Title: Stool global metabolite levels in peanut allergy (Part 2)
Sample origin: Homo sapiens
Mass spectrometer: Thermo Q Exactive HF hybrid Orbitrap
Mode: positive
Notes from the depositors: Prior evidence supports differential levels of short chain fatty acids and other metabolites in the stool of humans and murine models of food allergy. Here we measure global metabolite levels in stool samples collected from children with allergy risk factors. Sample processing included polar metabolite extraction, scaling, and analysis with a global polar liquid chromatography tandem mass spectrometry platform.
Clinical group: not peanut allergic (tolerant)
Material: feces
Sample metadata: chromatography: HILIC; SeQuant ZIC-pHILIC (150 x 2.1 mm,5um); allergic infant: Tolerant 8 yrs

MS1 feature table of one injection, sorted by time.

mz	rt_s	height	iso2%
218.124	803	1.4e5	-
143.118	804	2.0e5	-
146.981	804	1.6e5	-
233.149	805	5.3e5	-
249.146	805	2.4e5	-
218.126	805	1.7e5	-
279.154	808	5.2e5	-
148.097	809	1.8e5	-
279.156	811	5.1e5	-
233.150	811	4.3e5	-
213.099	811	2.2e5	-
219.133	811	1.9e5	-
190.119	811	1.5e5	-
248.143	812	5.9e5	-
219.135	812	2.9e5	-
147.113	812	2.5e5	-
126.092	812	2.1e5	-
276.154	812	1.5e5	-
214.092	812	1.4e5	-
166.108	813	1.8e5	-
163.123	813	1.6e5	-
90.092	813	1.5e5	-
190.119	814	1.6e5	-
163.133	816	4.4e5	-
169.098	816	2.7e5	-
171.113	817	3.5e5	-
150.059	817	1.3e5	-
80.037	819	2.4e5	-
80.063	821	1.8e5	-
159.177	821	1.8e5	-
247.184	822	4.4e5	-
203.139	822	1.6e5	-
128.954	822	1.6e5	-
236.183	822	1.4e5	-
88.076	823	2.2e5	-
159.222	825	3.3e5	-
122.097	825	1.7e5	-
295.149	825	1.6e5	-
358.162	825	1.5e5	-
236.185	825	1.4e5	-
161.153	826	8.2e5	-
158.673	826	4.8e5	-
123.041	826	4.4e5	-
159.628	826	4.3e5	-
171.149	826	3.6e5	-
319.160	826	3.1e5	-
166.087	826	2.2e5	-
358.159	826	2.1e5	-
213.099	826	1.9e5	-
176.103	826	1.7e5	-
166.065	826	1.6e5	-
162.132	826	1.5e5	-
193.134	826	1.4e5	-
120.066	827	2.5e5	-
100.077	827	2.3e5	-
97.992	827	1.9e5	-
159.591	827	1.7e5	-
317.292	828	7.5e5	-
317.290	828	7.0e5	-
319.163	828	3.2e5	-
290.169	828	1.4e5	-
181.131	829	3.7e5	-
159.626	829	2.7e5	-
146.981	829	2.4e5	-
169.097	829	2.4e5	-
158.675	829	2.2e5	-
173.165	829	1.7e5	-
166.087	831	2.2e5	-
177.051	831	2.1e5	-
80.063	831	2.0e5	-
190.163	831	1.4e5	-
295.151	832	2.1e5	-
145.134	832	1.4e5	-
159.222	833	3.1e5	-
177.050	833	2.3e5	-
158.710	833	2.0e5	-
159.175	833	1.8e5	-
219.133	833	1.4e5	-
276.107	834	4.3e5	-
128.954	834	2.4e5	-
159.591	834	1.8e5	-
219.135	834	1.4e5	-
159.273	834	1.4e5	-
166.087	836	2.3e5	-
298.089	836	1.6e5	-
247.185	837	4.8e5	-
276.109	838	4.3e5	-
263.159	838	1.6e5	-
148.061	841	3.0e5	-
169.098	841	2.4e5	-
98.097	842	3.3e5	-
213.098	842	2.4e5	-
97.992	842	1.8e5	-
247.167	842	1.5e5	-
146.981	843	1.9e5	-
80.037	845	2.1e5	-
136.097	845	1.9e5	-
159.188	846	3.4e5	-
120.066	846	2.1e5	-
143.126	846	1.5e5	-
337.170	847	4.8e5	-
176.165	850	5.5e5	-
98.097	850	3.8e5	-
128.954	850	3.8e5	-
80.063	850	2.5e5	-
146.981	850	1.9e5	-
74.097	850	1.8e5	-
144.983	851	5.6e5	-
337.173	851	4.5e5	-
159.114	855	4.4e5	-
80.037	855	1.9e5	-
146.981	855	1.9e5	-
144.983	857	6.0e5	-
128.954	857	4.3e5	-
234.078	857	3.4e5	-
136.097	857	3.0e5	-
233.125	858	6.1e5	-
205.119	858	2.5e5	-
159.115	858	1.7e5	-
88.076	858	1.7e5	-
213.142	860	4.5e5	-
217.190	860	1.8e5	-
217.192	863	1.9e5	-
116.071	864	6.2e5	-
309.166	864	5.1e5	-
205.119	865	1.5e5	-
309.167	869	2.4e5	-
80.063	869	1.8e5	-
136.097	869	1.5e5	-
233.125	870	2.4e5	-
80.037	870	2.0e5	-
171.150	870	1.5e5	-
144.102	873	2.1e5	-
80.063	873	1.6e5	-
74.061	873	1.5e5	-
195.113	874	8.1e5	-
128.954	874	4.3e5	-
209.129	874	1.4e5	-
216.147	875	2.9e5	-
191.103	875	1.5e5	-
279.155	877	8.1e5	-
145.166	877	3.3e5	-
146.981	877	2.8e5	-
234.078	877	2.3e5	-
145.101	878	1.9e5	-
171.150	878	1.5e5	-
191.103	880	1.4e5	-
90.092	883	2.3e5	-
213.099	883	2.0e5	-
195.114	884	2.1e5	-
266.187	887	1.7e5	-
161.129	887	1.4e5	-
158.118	888	3.8e5	-
97.992	888	2.5e5	-
171.150	888	1.8e5	-
169.098	890	1.9e5	-
171.113	890	1.8e5	-
117.091	890	1.4e5	-
145.071	891	3.6e5	-
84.081	891	2.0e5	-
140.107	892	1.7e5	-
148.061	893	2.9e5	-
142.939	893	2.6e5	-
145.065	893	1.9e5	-
145.116	895	4.8e5	-
148.061	895	2.4e5	-
72.045	895	1.9e5	-
116.071	896	2.2e5	-
148.097	896	1.8e5	-
266.185	896	1.4e5	-
69.071	897	1.9e5	-
149.107	898	2.4e5	-
137.108	898	1.7e5	-
300.345	898	1.7e5	-
137.983	898	1.7e5	-
354.284	898	1.6e5	-
140.107	898	1.5e5	-
145.518	900	2.6e5	-
72.045	900	2.4e5	-
145.070	901	5.7e5	-
144.751	901	3.1e5	-
236.185	901	2.4e5	-
145.158	901	2.1e5	-
171.149	901	1.7e5	-
128.134	901	1.4e5	-
123.041	902	7.7e5	-
72.045	902	2.5e5	-
189.123	902	1.5e5	-
130.087	902	1.4e5	-
144.720	904	4.3e5	-
145.549	904	4.1e5	-
76.076	904	3.4e5	-
80.063	904	2.9e5	-
74.097	904	2.2e5	-
144.589	904	1.9e5	-
144.846	904	1.5e5	-
289.261	905	7.7e5	-
176.148	905	5.1e5	-
337.171	905	2.1e5	-
137.108	905	1.5e5	-
144.719	906	7.3e5	-
145.551	906	6.6e5	-
167.116	906	3.7e5	-
142.939	908	2.4e5	-
189.124	908	1.6e5	-
180.045	908	1.4e5	-
100.076	910	3.2e5	-
97.992	910	2.1e5	-
144.894	910	1.5e5	-
150.059	911	1.4e5	-
145.116	913	3.8e5	-
80.037	913	2.6e5	-
167.116	914	4.4e5	-
237.159	915	1.7e5	-
120.066	915	1.6e5	-
212.140	916	2.8e5	-
171.150	916	1.8e5	-
137.984	916	1.4e5	-
129.111	919	3.1e5	-
163.133	919	2.6e5	-
116.071	919	2.2e5	-
76.076	921	8.4e5	-
234.076	923	2.3e5	-
97.992	923	2.2e5	-
227.140	923	1.8e5	-
80.063	924	2.3e5	-
213.098	924	1.4e5	-
156.077	925	3.6e5	-
120.102	925	3.5e5	-
80.037	925	2.7e5	-
169.097	925	1.5e5	-
237.161	926	1.9e5	-
227.138	926	1.7e5	-
145.103	929	5.9e5	-
74.061	929	2.2e5	-
80.037	929	1.9e5	-
252.172	929	1.4e5	-
104.071	930	5.0e5	-
116.071	930	3.4e5	-
234.078	930	3.1e5	-
146.981	930	2.6e5	-
171.113	930	1.9e5	-
145.166	931	3.8e5	-
88.076	935	1.9e5	-
145.164	935	1.7e5	-
213.099	935	1.7e5	-
252.169	935	1.6e5	-
117.103	935	1.4e5	-
145.103	938	2.3e5	-
80.038	938	1.9e5	-
104.127	940	1.9e5	-
80.063	940	1.7e5	-
136.097	943	2.2e5	-
169.098	943	1.4e5	-
144.618	945	5.3e5	-
80.063	945	1.8e5	-
130.087	949	1.8e5	-
185.090	950	1.7e5	-
147.113	952	8.2e5	-
146.082	955	4.6e5	-
130.087	955	1.6e5	-
122.082	956	3.5e5	-
144.618	956	3.3e5	-
137.610	959	7.8e5	-
136.097	959	3.9e5	-
161.091	959	2.5e5	-
161.165	959	1.4e5	-
80.063	960	1.7e5	-
122.072	960	1.7e5	-
169.098	960	1.5e5	-
168.030	961	2.0e5	-
238.156	961	1.8e5	-
80.063	963	2.0e5	-
161.165	964	3.5e5	-
102.092	964	2.9e5	-
80.037	964	1.8e5	-
126.092	966	6.6e5	-
156.077	966	2.4e5	-
168.946	966	2.0e5	-
169.097	966	1.6e5	-
80.038	966	1.4e5	-
162.126	968	3.7e5	-
171.113	968	2.0e5	-
238.154	968	1.6e5	-
166.086	968	1.5e5	-
161.166	970	3.7e5	-
219.170	970	2.9e5	-
309.164	970	1.6e5	-
171.150	971	1.7e5	-
163.133	973	6.2e5	-
309.167	973	1.4e5	-
223.143	974	2.2e5	-
80.063	974	2.0e5	-
219.171	975	5.0e5	-
204.153	975	2.3e5	-
161.166	977	2.4e5	-
163.133	978	4.3e5	-
166.087	978	1.4e5	-
144.048	980	2.0e5	-
122.072	985	6.9e5	3
266.116	985	3.1e5	-
80.037	987	1.9e5	-
253.155	989	3.2e5	-
223.145	990	5.0e5	-
156.077	990	1.6e5	-
144.048	990	1.5e5	-
137.984	992	1.4e5	-
135.092	994	1.5e5	-
168.946	994	1.4e5	-
104.071	997	6.7e5	-
104.127	997	2.1e5	-
80.063	999	1.6e5	-
97.992	1005	3.1e5	-
117.092	1005	1.7e5	-
144.983	1006	7.0e5	-
122.072	1006	2.8e5	-
121.065	1007	4.0e5	-
213.099	1007	2.1e5	-
122.007	1007	1.5e5	-
151.591	1008	1.9e5	-
138.092	1012	5.1e5	-
147.113	1013	6.3e5	-
80.063	1013	2.2e5	-
80.037	1013	1.5e5	-
151.658	1015	3.1e5	-
298.188	1017	6.7e5	-
171.150	1017	1.7e5	-
215.655	1019	8.1e5	-
298.186	1019	5.6e5	-
302.245	1020	5.5e5	-
171.113	1020	2.2e5	-
156.077	1020	1.9e5	-
153.129	1020	1.8e5	-
213.123	1021	3.7e5	-
90.092	1021	1.9e5	-
80.063	1021	1.7e5	-
121.065	1022	2.1e5	-
205.155	1024	3.9e5	-
152.093	1024	1.8e5	-
265.112	1025	6.4e5	-
151.660	1025	6.3e5	-
302.243	1025	6.0e5	11
215.655	1025	5.3e5	-
151.658	1025	3.9e5	-
213.124	1026	5.3e5	-
104.127	1026	1.6e5	-
151.183	1026	1.5e5	-
80.037	1027	2.5e5	-
80.063	1027	2.3e5	-
169.098	1027	1.7e5	-
213.124	1030	3.4e5	-
151.593	1031	5.9e5	-
145.120	1032	2.4e5	-
146.981	1032	2.4e5	-
84.081	1034	3.1e5	-
171.150	1034	1.5e5	-
209.129	1035	4.3e5	-
130.087	1035	2.5e5	-
169.098	1035	1.5e5	-
328.188	1035	1.5e5	-
209.129	1036	2.8e5	-
180.102	1036	2.3e5	-
80.037	1038	2.0e5	-
189.112	1038	1.9e5	-
204.134	1038	1.6e5	-
121.065	1039	1.7e5	-
328.185	1040	1.6e5	-
76.076	1042	2.3e5	-
204.135	1043	4.0e5	-
186.124	1043	2.6e5	-
146.981	1043	2.1e5	-
80.037	1043	1.8e5	-
80.063	1043	1.8e5	-
133.069	1043	1.6e5	-
254.160	1043	1.5e5	-
189.206	1043	1.4e5	-
289.150	1044	4.3e5	-
133.125	1044	1.3e5	-
289.152	1046	4.5e5	-
180.103	1046	2.1e5	-
243.135	1046	1.6e5	-
163.108	1047	8.0e5	-
204.135	1047	3.9e5	-
167.118	1047	3.3e5	-
152.629	1047	1.8e5	-
171.113	1047	1.4e5	-
70.066	1048	5.1e5	-
186.144	1048	2.0e5	-
191.139	1048	1.8e5	-
243.133	1048	1.8e5	-
133.126	1050	2.8e5	-
177.062	1050	2.8e5	-
133.125	1052	3.4e5	-
80.063	1052	1.9e5	-
239.140	1053	4.6e5	-
70.066	1054	6.6e5	-
177.061	1057	5.3e5	-
133.125	1057	3.2e5	-
134.095	1057	2.7e5	-
357.223	1057	1.4e5	-
